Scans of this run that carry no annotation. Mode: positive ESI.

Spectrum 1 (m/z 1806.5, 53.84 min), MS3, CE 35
strong (>30%): 1189.8 1193.5 1571.5 1693.1 1749.2 1777.8
medium (5-30%): 588.0 1595.6 1630.1 1704.5 1756.6 1765.2 1781.1 1799.1

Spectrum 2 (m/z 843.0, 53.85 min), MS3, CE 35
strong (>30%): 300.4 325.1 488.0 488.6 559.6 563.4 743.7 801.0 801.8 813.4
medium (5-30%): 341.5 378.0 767.2 777.7

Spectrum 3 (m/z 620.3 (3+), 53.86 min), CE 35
strong (>30%): 577.5 608.5 677.3 793.0 843.3 1854.2 1860.7
medium (5-30%): 506.4 599.5 637.1 755.5 852.1 1169.3 1829.6

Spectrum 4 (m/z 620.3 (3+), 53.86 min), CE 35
strong (>30%): 506.4 569.4 577.4 608.5 642.1 792.3 1846.0
medium (5-30%): 628.2 633.0 677.4 792.9 843.2 1169.6 1776.4

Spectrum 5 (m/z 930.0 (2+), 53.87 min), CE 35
strong (>30%): 506.3 819.7 951.5 1282.8 1290.8 1353.7
medium (5-30%): 577.3 690.6 838.4 890.6 911.9 1022.6 1038.5 1482.7

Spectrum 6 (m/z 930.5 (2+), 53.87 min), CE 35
strong (>30%): 506.5 577.4 690.4 819.5 890.5 891.4 912.3 951.4 1169.5 1282.7 1290.7 1291.9 1353.6 1354.6

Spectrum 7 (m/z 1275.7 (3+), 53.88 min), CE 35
strong (>30%): 1886.6 1938.8 1949.3 1952.1 1969.4 1974.1 1977.5 1991.8 1994.4 1996.2
medium (5-30%): 1844.8 1932.7 1941.2 1998.6

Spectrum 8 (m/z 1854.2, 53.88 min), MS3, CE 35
strong (>30%): 1630.9 1735.7 1805.9 1826.7 1837.9 1839.9 1843.7 1851.0
medium (5-30%): 651.9 1771.2 1843.1 1844.8 1851.7 1854.6

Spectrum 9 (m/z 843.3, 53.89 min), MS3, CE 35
strong (>30%): 488.3 637.2 785.3

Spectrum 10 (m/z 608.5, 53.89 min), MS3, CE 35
strong (>30%): 407.2 526.4 536.2 556.4 599.4
medium (5-30%): 191.2 384.9 456.3

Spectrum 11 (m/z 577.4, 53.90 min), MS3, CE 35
strong (>30%): 377.3
medium (5-30%): 234.3 324.2 360.2 369.4 515.4 524.3 525.3 533.3 542.5 559.6 560.4
weak (<5%): 315.1 535.7

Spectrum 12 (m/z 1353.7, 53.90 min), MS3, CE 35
strong (>30%): 861.7 925.2
medium (5-30%): 369.9 817.1 857.8 1066.8 1153.8 1169.7 1335.7

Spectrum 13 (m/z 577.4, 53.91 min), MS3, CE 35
strong (>30%): 284.2 367.2 377.1 378.2 535.6 543.3
medium (5-30%): 559.1

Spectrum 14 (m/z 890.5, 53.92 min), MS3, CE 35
strong (>30%): 314.4 690.6

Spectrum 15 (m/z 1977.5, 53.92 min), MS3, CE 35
strong (>30%): 1971.8
medium (5-30%): 1864.4 1932.3 1935.0 1936.7 1940.0 1941.1 1945.9 1950.0 1965.0 1969.9 1972.6
weak (<5%): 1873.9 1929.8

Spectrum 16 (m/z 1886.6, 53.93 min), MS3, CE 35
strong (>30%): 1763.5 1826.2 1841.4 1880.3
medium (5-30%): 714.6 1223.9 1605.0 1719.7 1789.1 1799.7 1837.3 1865.9 1879.2 1882.2

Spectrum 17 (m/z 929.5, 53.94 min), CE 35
strong (>30%): 761.6 814.5 861.1 871.4 893.8 912.1
medium (5-30%): 392.4 404.1 474.7 558.1 592.9 749.0 793.8 831.6

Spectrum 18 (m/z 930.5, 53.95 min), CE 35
strong (>30%): 488.3 506.5 569.6 577.5 690.5 819.6 838.9 890.2 898.1 912.0
medium (5-30%): 766.5 864.0 872.8 890.9

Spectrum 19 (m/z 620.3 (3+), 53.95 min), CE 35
strong (>30%): 506.3 577.4 608.4 677.4 792.4 842.9
medium (5-30%): 377.4 569.3 646.0 834.0 843.5 1040.3 1169.5 1858.2

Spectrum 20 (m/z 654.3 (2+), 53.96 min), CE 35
strong (>30%): 614.2 636.5
medium (5-30%): 295.4 394.3 411.5 495.4 545.5 578.5 621.0 721.0 806.5 825.8 872.5 1073.3

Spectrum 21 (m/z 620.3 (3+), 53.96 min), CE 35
strong (>30%): 569.2 577.4 608.5 677.4 792.7 843.3 852.1 1169.6
medium (5-30%): 506.5 564.3 637.0 742.2 786.7 834.4

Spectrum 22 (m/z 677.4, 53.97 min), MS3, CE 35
strong (>30%): 421.2

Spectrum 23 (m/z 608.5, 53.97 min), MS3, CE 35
strong (>30%): 556.6
medium (5-30%): 167.3 341.3 343.1 392.4 470.5 476.3 563.7 599.8
weak (<5%): 172.9

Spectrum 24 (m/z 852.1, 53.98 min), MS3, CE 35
strong (>30%): 350.3 506.6 623.4 690.8

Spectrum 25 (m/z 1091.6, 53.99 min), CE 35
strong (>30%): 650.2 685.5 710.5 793.4 806.2 945.6 956.3 1010.5 1048.3 1073.9
medium (5-30%): 864.7 1055.4

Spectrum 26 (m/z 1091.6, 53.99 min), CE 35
strong (>30%): 1056.4
medium (5-30%): 387.2 407.5 994.1

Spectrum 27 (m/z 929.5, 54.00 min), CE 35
strong (>30%): 255.2 365.6 498.9 547.0 765.5 862.8 879.8 883.2 907.0 914.6
medium (5-30%): 396.3 473.3 788.0 905.4

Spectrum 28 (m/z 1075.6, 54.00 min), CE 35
strong (>30%): 918.1 993.0 1000.3
medium (5-30%): 1043.8

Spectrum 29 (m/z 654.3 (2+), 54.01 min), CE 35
strong (>30%): 400.1 409.4 495.3 540.6 610.4 618.8 636.7 655.8 747.7 805.5
medium (5-30%): 411.4 423.3 478.6 622.6

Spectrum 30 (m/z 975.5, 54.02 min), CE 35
strong (>30%): 403.3 457.3 550.2 597.1 615.2 659.7 673.0 771.2 813.1 813.7 936.5 957.6
medium (5-30%): 856.8 943.0

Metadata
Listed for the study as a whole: food metagenome, blank sample
Mass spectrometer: LTQ-FT (Thermo Fisher Scientific)
Sample: food: Pork hum; organism: food metagenome
Project: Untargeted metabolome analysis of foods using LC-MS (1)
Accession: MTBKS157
